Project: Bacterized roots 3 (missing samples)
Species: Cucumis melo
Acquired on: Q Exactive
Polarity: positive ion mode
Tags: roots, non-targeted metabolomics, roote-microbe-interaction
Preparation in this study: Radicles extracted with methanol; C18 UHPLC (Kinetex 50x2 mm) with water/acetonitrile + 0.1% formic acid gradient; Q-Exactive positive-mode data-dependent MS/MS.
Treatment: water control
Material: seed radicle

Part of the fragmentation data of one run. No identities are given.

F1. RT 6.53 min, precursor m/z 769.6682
**>33%** 214.9847 / 229.0002 / 247.0103 / 769.6670
**8-33%** 197.0100 / 198.9897 / 213.0049 / 230.9792 / 232.9945
**<8%** 217.0001 / 248.9889 / 267.0876 / 281.1030 / 435.2755

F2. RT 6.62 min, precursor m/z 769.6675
**>33%** 214.9843 / 228.9999 / 769.6677
**8-33%** 197.0102 / 198.9898 / 213.0052 / 230.9791 / 232.9951 / 247.0107 / 248.9899
**<8%** 231.0159 / 238.0009 / 252.0163 / 281.1036 / 435.2759

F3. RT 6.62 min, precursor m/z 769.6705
**>33%** 214.9842 / 229.0000 / 247.0102 / 769.6682
**8-33%** 197.0102 / 198.9896 / 213.0049 / 230.9782 / 232.9951 / 248.9896
**<8%** 217.0005 / 252.0164 / 435.2745

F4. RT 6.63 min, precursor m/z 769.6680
**>33%** 214.9841 / 229.0001 / 769.6685
**8-33%** 197.0102 / 198.9883 / 213.0050 / 230.9800 / 232.9951 / 247.0105 / 248.9900
**<8%** 231.0145 / 246.9875 / 252.0146 / 281.1039 / 435.2743

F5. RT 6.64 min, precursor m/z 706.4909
**>33%** 439.2002 / 495.2624 / 551.3243 / 607.3869
**8-33%** 327.0758 / 383.1383 / 663.4492

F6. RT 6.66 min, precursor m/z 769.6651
**>33%** 214.9845 / 229.0000 / 247.0105 / 769.6692
**8-33%** 197.0101 / 198.9890 / 213.0046 / 230.9806 / 232.9949 / 248.9903
**<8%** 217.0010 / 281.1032 / 297.0963 / 435.2727 / 449.2912 / 581.2860

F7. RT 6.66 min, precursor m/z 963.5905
**>33%** 963.5901
**8-33%** 681.3412 / 685.3739
**<8%** 121.8716 / 221.0736 / 392.9319 / 405.1334 / 412.2628 / 668.9214 / 683.3592 / 801.5417

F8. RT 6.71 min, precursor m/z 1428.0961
**>33%** 262.2512
**8-33%** 516.4742 / 534.4847 / 696.5361
**<8%** 119.0846 / 121.1005 / 245.2251 / 250.2518 / 272.2557 / 280.2619 / 518.4888

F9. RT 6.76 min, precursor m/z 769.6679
**>33%** 214.9841 / 229.0001 / 247.0109 / 769.6684
**8-33%** 197.0102 / 198.9883 / 213.0051 / 230.9796 / 232.9948 / 248.9901
**<8%** 217.0003 / 231.0166 / 252.0164 / 267.0879 / 281.1033 / 435.2769 / 449.2929

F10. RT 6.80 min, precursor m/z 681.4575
**>33%** 262.2515 / 263.2545 / 613.4760
**<8%** 79.0541 / 90.9762 / 94.0644 / 178.8503 / 396.4007 / 489.4836 / 496.2678 / 501.4844 / 552.3308 / 664.4540

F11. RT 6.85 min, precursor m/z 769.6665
**>33%** 214.9845 / 228.9999 / 247.0101 / 769.6684
**8-33%** 197.0103 / 198.9897 / 213.0053 / 232.9945 / 248.9897
**<8%** 216.9999 / 228.9767 / 230.9800 / 252.0163 / 267.0876 / 281.1045 / 435.2791 / 449.2943

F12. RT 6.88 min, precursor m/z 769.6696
**>33%** 214.9843 / 229.0002 / 769.6692
**8-33%** 197.0103 / 198.9889 / 213.0051 / 230.9800 / 232.9952 / 247.0103 / 248.9893
**<8%** 236.0211 / 252.0161 / 299.0800 / 435.2766 / 449.2903

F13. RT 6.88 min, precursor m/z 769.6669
**>33%** 214.9843 / 229.0001 / 247.0107 / 769.6682
**8-33%** 197.0106 / 198.9889 / 213.0053 / 230.9794 / 232.9955 / 248.9883
**<8%** 231.0159 / 233.0187 / 252.0160 / 281.1038 / 435.2731 / 449.2948

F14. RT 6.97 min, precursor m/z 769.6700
**>33%** 214.9842 / 229.0000 / 769.6685
**8-33%** 197.0103 / 198.9900 / 213.0051 / 230.9792 / 232.9950 / 247.0107 / 248.9892
**<8%** 217.0005 / 223.0270 / 231.0152 / 252.0163 / 267.0881 / 281.1042 / 283.0840

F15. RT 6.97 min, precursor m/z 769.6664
**>33%** 214.9843 / 229.0001 / 769.6686
**8-33%** 197.0105 / 198.9897 / 213.0049 / 230.9792 / 232.9950 / 247.0107 / 248.9899
**<8%** 231.0160 / 238.0007 / 252.0151 / 267.0883 / 281.1013 / 297.0984 / 435.2750 / 451.2627

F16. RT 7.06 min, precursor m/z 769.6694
**>33%** 214.9840 / 229.0000 / 769.6685
**8-33%** 197.0101 / 198.9895 / 213.0049 / 232.9944 / 247.0105 / 248.9904
**<8%** 217.0006 / 230.9792 / 231.0164 / 252.0157 / 435.2736 / 449.2933

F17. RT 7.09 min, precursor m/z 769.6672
**>33%** 214.9843 / 228.9999 / 247.0106 / 769.6693
**8-33%** 197.0105 / 198.9894 / 213.0052 / 232.9954 / 248.9898
**<8%** 230.9798 / 252.0150 / 435.2727

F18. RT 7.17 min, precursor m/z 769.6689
**>33%** 214.9842 / 229.0002 / 247.0107 / 769.6688
**8-33%** 197.0105 / 198.9899 / 213.0052 / 230.9789 / 232.9946 / 248.9900
**<8%** 217.0002 / 252.0161 / 267.0882 / 281.1031 / 283.0832 / 435.2780

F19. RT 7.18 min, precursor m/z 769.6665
**>33%** 214.9846 / 229.0000 / 247.0104 / 769.6684
**8-33%** 197.0103 / 213.0053 / 230.9792 / 232.9950
**<8%** 198.9898 / 223.0266 / 248.9896 / 252.0167 / 267.0884 / 283.0819 / 435.2753 / 449.2902

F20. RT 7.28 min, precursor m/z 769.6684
**>33%** 214.9845 / 229.0000 / 769.6696
**8-33%** 197.0101 / 198.9896 / 213.0052 / 230.9797 / 232.9946 / 247.0105 / 248.9898
**<8%** 216.9995 / 236.0202 / 252.0170 / 267.0876 / 281.1045 / 435.2763 / 449.2918

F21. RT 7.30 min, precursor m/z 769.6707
**>33%** 214.9844 / 229.0000 / 247.0105 / 769.6696
**8-33%** 197.0103 / 198.9897 / 213.0051 / 232.9946 / 248.9892
**<8%** 216.9996 / 230.9794 / 231.0166 / 252.0157 / 267.0886 / 281.1036 / 283.0836 / 435.2741 / 449.2911

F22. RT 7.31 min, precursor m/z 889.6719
**>33%** 91.0568 / 93.0360 / 147.1189
**8-33%** 75.0257 / 77.0415 / 79.0207 / 83.0851 / 95.0153 / 105.0723 / 119.0879 / 129.1084 / 133.1033 / 161.1344 / 170.1348 / 217.1971 / 231.2131 / 315.3053 / 385.3832

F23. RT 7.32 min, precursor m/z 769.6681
**>33%** 214.9844 / 229.0000 / 247.0105 / 769.6701
**8-33%** 197.0101 / 198.9895 / 213.0053 / 230.9793 / 232.9945 / 248.9901
**<8%** 217.0000 / 231.0160 / 267.0884 / 281.1039 / 283.0843 / 435.2762 / 449.2910 / 451.2695

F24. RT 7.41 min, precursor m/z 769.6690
**>33%** 214.9842 / 229.0001 / 769.6699
**8-33%** 197.0107 / 198.9895 / 213.0051 / 230.9790 / 232.9947 / 247.0105 / 248.9900
**<8%** 210.9917 / 217.0007 / 238.0009 / 252.0166 / 281.1041 / 283.0843 / 435.2758

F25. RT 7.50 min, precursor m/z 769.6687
**>33%** 214.9843 / 229.0000 / 769.6683
**8-33%** 197.0103 / 198.9893 / 213.0051 / 232.9947 / 247.0106 / 248.9902
**<8%** 230.9797 / 231.0163 / 252.0164 / 267.0890 / 281.1031 / 297.0990 / 435.2731

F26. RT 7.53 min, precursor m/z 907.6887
**>33%** 214.9838 / 229.0001 / 433.2955 / 601.4825
**8-33%** 91.0565 / 171.0128 / 197.0105 / 198.9899 / 213.0054 / 232.9951 / 247.0101 / 248.9904 / 254.9614 / 267.0871 / 281.1036 / 307.2099 / 325.0758 / 475.3951

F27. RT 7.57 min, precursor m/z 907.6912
**>33%** 229.0000 / 433.2955 / 601.4816
**8-33%** 147.1193 / 171.0135 / 197.0107 / 213.0046 / 214.9847 / 232.9955 / 240.9836 / 247.0115 / 248.9904 / 254.9622 / 254.9983 / 267.0885 / 268.9774 / 281.1045 / 475.3947

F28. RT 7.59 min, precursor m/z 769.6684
**>33%** 214.9846 / 229.0002 / 247.0103 / 769.6690
**8-33%** 197.0105 / 198.9901 / 213.0051 / 232.9950 / 248.9902
**<8%** 230.9797 / 231.0155 / 252.0157 / 267.0880 / 281.1041 / 297.0974 / 435.2766 / 449.2919

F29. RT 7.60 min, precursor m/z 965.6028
**>33%** 965.5961
**8-33%** 229.0002 / 405.1350 / 433.2976 / 519.2904 / 601.4793 / 681.3416 / 687.3890
**<8%** 81.0331 / 93.0360 / 247.0124 / 316.0355 / 420.3038 / 465.4810 / 521.7959 / 531.4453 / 866.2776 / 952.4210

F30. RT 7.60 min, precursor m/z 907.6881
**>33%** 214.9844 / 229.0001 / 433.2956 / 601.4820
**8-33%** 171.0137 / 197.0106 / 198.9907 / 213.0049 / 232.9952 / 240.9825 / 247.0108 / 254.9975 / 267.0876 / 268.9777 / 281.1037 / 297.0989 / 307.2097 / 325.0755

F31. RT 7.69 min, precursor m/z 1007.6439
**>33%** 939.5901 / 1007.6422
**<8%** 102.0375 / 110.1335 / 131.9079 / 241.2963 / 339.0333 / 401.1330 / 407.4391 / 448.8925 / 473.7771 / 547.4361 / 628.3676 / 683.3536 / 911.8409

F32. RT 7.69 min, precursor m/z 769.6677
**>33%** 214.9846 / 229.0001 / 247.0105 / 769.6680
**8-33%** 197.0105 / 198.9900 / 213.0052 / 230.9798 / 231.0157 / 232.9948 / 248.9888
**<8%** 130.9120 / 212.2077 / 252.0158 / 272.1878 / 283.0859 / 412.7179 / 517.3682

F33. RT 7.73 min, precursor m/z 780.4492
**>33%** 226.9502 / 780.4491
**8-33%** 90.9761 / 124.9364 / 158.9631 / 167.9786 / 185.9891 / 323.1940 / 437.2034 / 459.1853 / 502.2275
**<8%** 80.9476 / 142.9471 / 176.9911 / 216.9205 / 304.8923 / 362.9242 / 737.4055

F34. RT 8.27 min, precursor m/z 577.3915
**>33%** 240.9823 / 254.9608 / 254.9978 / 256.9767 / 268.9770 / 325.0747 / 409.1690
**8-33%** 258.9926 / 270.9922 / 272.9712 / 274.9866 / 289.0031 / 327.0905 / 339.0915 / 411.1827 / 423.1841 / 493.2627 / 495.2780

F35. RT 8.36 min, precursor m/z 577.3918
**>33%** 240.9818 / 254.9621 / 254.9985 / 256.9767 / 268.9766 / 325.0748 / 339.0925 / 409.1697
**8-33%** 258.9941 / 270.9926 / 272.9728 / 274.9875 / 327.0916 / 339.0558 / 411.1872 / 423.1852 / 493.2613 / 495.2793

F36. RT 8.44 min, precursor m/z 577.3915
**>33%** 240.9819 / 254.9612 / 254.9975 / 256.9763 / 268.9764 / 325.0752 / 409.1684
**8-33%** 257.0135 / 258.9924 / 270.9921 / 272.9715 / 274.9872 / 339.0535 / 339.0917 / 411.1851 / 423.1845 / 493.2612 / 495.2787

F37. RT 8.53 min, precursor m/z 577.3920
**>33%** 240.9820 / 254.9612 / 254.9975 / 256.9763 / 268.9769 / 325.0757 / 339.0894 / 409.1685
**8-33%** 258.9925 / 270.9925 / 272.9719 / 274.9872 / 289.0023 / 327.0918 / 411.1805 / 423.1830 / 493.2603 / 495.2757

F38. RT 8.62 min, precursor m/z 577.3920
**>33%** 240.9818 / 254.9612 / 254.9975 / 256.9763 / 268.9772 / 325.0754 / 409.1684
**8-33%** 258.9923 / 270.9923 / 272.9718 / 274.9875 / 327.0899 / 339.0905 / 341.0696 / 411.1835 / 423.1835 / 493.2629 / 495.2803

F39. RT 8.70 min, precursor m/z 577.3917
**>33%** 240.9818 / 254.9611 / 254.9973 / 256.9766 / 268.9771 / 325.0752 / 409.1697
**8-33%** 257.0129 / 258.9930 / 270.9918 / 272.9722 / 274.9875 / 289.0027 / 339.0899 / 411.1854 / 423.1838 / 493.2614 / 495.2780

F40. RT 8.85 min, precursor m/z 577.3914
**>33%** 240.9815 / 254.9608 / 254.9974 / 256.9769 / 268.9764 / 325.0749 / 339.0911 / 409.1682
**8-33%** 258.9927 / 270.9920 / 272.9712 / 274.9873 / 327.0909 / 341.0694 / 411.1844 / 423.1844 / 493.2602 / 495.2780

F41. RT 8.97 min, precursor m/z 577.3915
**>33%** 240.9816 / 254.9611 / 254.9972 / 268.9767 / 325.0752 / 339.0911 / 409.1672
**8-33%** 256.9766 / 270.9928 / 272.9712 / 274.9873 / 327.0908 / 341.0699 / 411.1841 / 423.1826 / 425.2024 / 493.2625 / 495.2762
